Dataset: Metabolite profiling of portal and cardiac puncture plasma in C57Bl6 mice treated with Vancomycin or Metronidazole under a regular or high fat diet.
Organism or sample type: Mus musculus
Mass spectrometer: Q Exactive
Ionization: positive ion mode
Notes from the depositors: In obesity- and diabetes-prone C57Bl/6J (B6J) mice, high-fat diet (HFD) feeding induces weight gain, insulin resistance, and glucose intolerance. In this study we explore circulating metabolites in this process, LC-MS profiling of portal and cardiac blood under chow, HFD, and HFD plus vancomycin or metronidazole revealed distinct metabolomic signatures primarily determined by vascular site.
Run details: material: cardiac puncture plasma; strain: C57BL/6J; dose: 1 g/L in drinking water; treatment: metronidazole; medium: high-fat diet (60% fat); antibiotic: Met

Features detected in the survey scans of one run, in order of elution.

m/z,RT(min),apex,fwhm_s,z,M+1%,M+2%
165.987,7.81,8.1e5,4,-,-,-
561.292,7.81,2.8e5,2,-,-,-
128.106,7.82,1.9e5,4,-,-,-
560.289,7.83,9.0e5,3,-,-,-
478.325,7.83,5.8e5,1,-,-,-
510.389,7.83,4.4e5,4,-,-,-
508.337,7.84,7.4e5,4,1,32,-
88.039,7.84,6.4e5,4,-,-,-
150.013,7.84,5.6e5,5,-,-,-
107.053,7.84,3.3e5,4,-,-,-
130.082,7.84,2.7e5,5,-,-,-
423.272,7.84,1.9e5,2,-,-,-
511.393,7.85,2.1e5,2,-,-,-
645.341,7.85,1.6e5,1,-,-,-
465.283,7.85,4.9e5,5,2,45,-
766.481,7.85,2.2e5,4,-,-,-
502.326,7.85,2.2e5,5,-,-,-
124.333,7.85,1.9e5,3,-,-,-
149.022,7.85,1.6e5,2,-,-,-
640.370,7.85,1.6e5,3,-,-,-
124.082,7.86,8.1e5,4,-,-,-
478.328,7.86,7.8e5,1,-,-,-
523.343,7.86,6.6e5,2,-,-,-
540.362,7.86,6.0e5,4,-,-,-
602.279,7.86,4.1e5,8,1,42,-
777.980,7.86,3.2e5,2,2,90,-
599.435,7.86,2.0e5,4,-,-,-
537.294,7.87,3.9e5,6,-,-,-
765.980,7.87,2.9e5,3,-,-,-
478.311,7.87,2.4e5,3,-,-,-
479.329,7.87,1.7e5,1,-,-,-
120.101,7.88,1.4e6,2,1,7,-
586.305,7.88,6.5e5,7,-,-,-
540.303,7.88,1.8e5,6,-,-,-
116.106,7.89,2.2e5,2,-,-,-
508.373,7.89,1.0e6,4,1,30,-
541.366,7.89,2.0e5,3,-,-,-
245.074,7.89,5.2e5,44,-,-,-
90.976,7.89,4.4e5,4,-,-,-
245.148,7.89,1.6e5,5,-,-,-
146.117,7.91,1.8e5,3,-,-,-
587.308,7.91,1.7e5,8,-,-,-
482.321,7.92,1.5e6,5,1,26,4
532.277,7.93,1.4e6,4,1,25,-
516.303,7.94,1.7e6,3,1,26,-
629.346,7.94,9.6e5,4,1,31,-
504.303,7.94,6.3e5,3,1,24,6
562.323,7.94,3.2e5,5,1,37,-
697.332,7.94,2.3e5,3,1,29,-
645.320,7.94,2.3e5,3,1,38,8
584.289,7.94,1.7e5,3,1,38,-
520.277,7.94,4.7e5,3,1,31,11
329.007,7.95,5.2e5,3,1,8,-
522.353,7.95,3.6e5,5,-,-,-
627.330,7.95,3.0e5,2,1,39,-
535.092,7.95,2.7e5,3,-,-,-
653.346,7.95,2.7e5,4,1,41,21
492.306,7.95,2.6e5,4,1,31,-
646.119,7.95,2.5e5,3,1,20,-
689.160,7.95,2.2e5,3,1,28,-
372.049,7.95,6.7e5,3,1,11,7
578.133,7.95,3.3e5,3,1,18,-
356.075,7.95,2.4e6,3,1,9,2
149.992,7.96,2.0e6,4,1,3,8
165.966,7.96,8.8e5,3,1,7,17
520.314,7.96,8.0e5,3,1,27,-
546.350,7.96,4.6e5,5,1,30,7
467.105,7.96,3.7e5,3,1,17,-
261.020,7.96,3.6e5,3,1,11,10
131.081,7.96,2.0e5,3,-,-,-
91.051,7.96,1.7e5,3,-,-,-
424.062,7.96,1.6e5,4,-,-,-
504.339,7.96,1.8e6,3,1,26,-
245.047,7.96,1.0e6,3,1,8,-
313.033,7.96,9.6e5,4,1,9,-
615.367,7.96,5.5e5,3,1,29,6
349.071,7.96,2.7e5,6,-,-,-
786.593,7.96,2.4e5,9,1,48,-
370.049,7.97,3.8e5,6,1,15,-
120.065,7.97,3.2e5,5,-,-,-
758.562,7.97,3.0e5,5,1,50,-
91.058,7.98,1.2e6,2,-,-,-
601.316,7.98,2.6e5,3,1,35,-
348.067,7.99,2.4e6,7,-,-,-
468.305,7.99,2.4e6,3,1,24,-
490.287,7.99,1.3e6,3,1,24,-
506.261,7.99,8.1e5,3,1,24,7
512.332,7.99,7.1e5,4,1,28,6
156.016,7.99,3.4e5,3,-,-,-
202.117,7.99,1.0e6,6,1,10,-
118.060,7.99,5.0e5,3,-,-,-
534.313,7.99,4.7e5,3,1,26,-
114.091,7.99,4.4e5,2,-,-,-
131.117,7.99,6.9e5,2,1,7,-
550.287,7.99,3.2e5,3,1,25,10
474.288,7.99,2.7e5,5,2,47,-
140.042,7.99,2.0e5,3,-,-,-
355.279,8.00,7.9e5,4,1,18,-
132.065,8.00,1.5e6,1,-,-,-
171.184,8.00,5.2e5,73,-,-,-
445.285,8.00,1.8e5,4,1,13,-
487.798,8.00,1.7e5,4,2,37,-
487.296,8.02,3.1e5,4,-,-,-
114.091,8.02,1.1e6,2,1,7,-
304.173,8.02,5.6e5,4,1,15,-
106.086,8.02,3.1e5,4,-,-,-
217.103,8.04,1.9e5,12,-,-,-
139.122,8.04,2.6e5,22,-,-,-
143.117,8.04,1.0e6,2,1,6,-
552.808,8.04,2.3e5,3,2,59,-
126.091,8.05,6.7e5,3,1,8,-
563.798,8.05,2.1e5,4,2,74,-
254.134,8.05,1.8e5,3,-,-,-
429.243,8.05,1.7e5,4,1,21,-
87.055,8.06,3.7e5,1,-,-,-
334.257,8.06,3.5e5,3,1,25,-
541.817,8.07,1.8e5,4,1,22,-
87.055,8.08,5.3e5,1,-,-,-
134.044,8.08,2.6e5,9,-,-,-
154.047,8.08,2.1e5,3,-,-,-
391.120,8.08,2.9e5,3,1,20,-
562.322,8.08,2.0e5,5,1,32,-
171.016,8.08,1.8e6,2,1,5,7
518.319,8.08,1.0e6,4,1,28,-
208.971,8.08,3.7e5,3,-,-,-
347.031,8.08,2.0e5,2,-,-,-
354.137,8.08,1.9e5,4,-,-,-
485.093,8.08,1.8e5,2,-,-,-
177.024,8.09,2.1e6,3,1,4,-
192.998,8.09,1.2e6,3,1,5,7
87.055,8.09,5.2e5,2,1,5,-
331.057,8.09,4.4e5,3,1,9,-
546.350,8.09,3.2e5,4,1,34,-
636.323,8.09,2.7e5,3,-,-,-
116.034,8.09,2.5e5,4,-,-,-
135.976,8.09,2.3e5,4,-,-,-
189.051,8.09,1.8e5,12,-,-,-
120.003,8.09,9.8e5,4,1,3,-
152.067,8.09,3.6e5,2,-,-,-
647.313,8.10,3.8e5,3,2,73,-
625.331,8.10,3.4e5,3,2,70,-
174.049,8.10,1.7e5,3,-,-,-
658.304,8.10,1.6e5,3,1,29,-
427.300,8.10,2.5e5,6,2,51,-
213.037,8.10,2.5e5,2,-,-,-
175.082,8.10,2.1e5,3,-,-,-
636.824,8.10,1.6e5,3,2,47,-
76.075,8.13,2.1e6,1,-,-,-
345.136,8.13,8.1e5,3,1,13,4
496.301,8.13,4.3e5,10,2,56,-
169.057,8.13,7.2e5,1,-,-,-
173.077,8.13,3.6e5,13,-,-,-
167.012,8.13,2.3e5,13,-,-,-
75.099,8.15,5.9e5,7,-,-,-
151.143,8.16,1.3e6,3,1,7,-
84.044,8.16,1.0e6,1,-,-,-
101.070,8.17,7.2e5,1,-,-,-
247.165,8.17,1.1e6,11,-,-,-
222.987,8.17,2.8e5,4,-,-,-
509.309,8.17,2.4e5,4,-,-,-
272.206,8.17,2.2e5,4,-,-,-
188.033,8.18,1.7e5,3,-,-,-
70.065,8.19,1.0e6,1,-,-,-
127.049,8.19,3.0e5,3,-,-,-
103.130,8.19,2.6e5,28,-,-,-
244.585,8.19,7.5e5,4,2,21,-
359.088,8.19,6.7e5,7,-,-,-
144.981,8.19,4.8e5,21,-,-,-
302.157,8.19,2.4e5,3,-,-,-
316.128,8.19,2.0e5,5,-,-,-
126.054,8.19,1.9e5,16,-,-,-
167.021,8.20,1.9e6,5,1,6,-
171.075,8.20,9.9e5,3,-,-,-
488.164,8.20,9.3e5,4,1,33,-
203.113,8.20,5.5e5,3,-,-,-
101.070,8.20,2.1e6,3,1,3,-
337.107,8.20,6.1e5,5,1,11,-
116.064,8.20,4.1e5,2,-,-,-
526.120,8.20,2.6e5,4,-,-,-
219.096,8.21,7.3e5,4,-,-,-
170.055,8.21,5.9e5,4,-,-,-
168.005,8.21,5.5e5,5,-,-,-
154.097,8.21,3.2e5,3,-,-,-
186.028,8.21,2.7e5,4,-,-,-
192.042,8.21,2.2e5,5,-,-,-
315.125,8.21,1.4e6,5,-,-,-
171.061,8.21,4.7e5,4,-,-,-
239.147,8.21,2.9e5,2,-,-,-
102.054,8.21,2.7e5,6,-,-,-
543.113,8.21,2.2e5,4,-,-,-
207.013,8.22,1.3e6,6,-,-,-
695.186,8.22,2.2e5,5,-,-,-
193.057,8.22,1.8e5,3,-,-,-
375.062,8.22,2.5e5,5,-,-,-
522.353,8.22,2.6e5,2,-,-,-
187.035,8.22,1.6e5,5,-,-,-
527.139,8.23,6.1e5,5,-,-,-
203.138,8.23,5.7e5,3,1,12,-
231.132,8.23,3.7e5,3,-,-,-
133.060,8.23,3.2e5,4,-,-,-
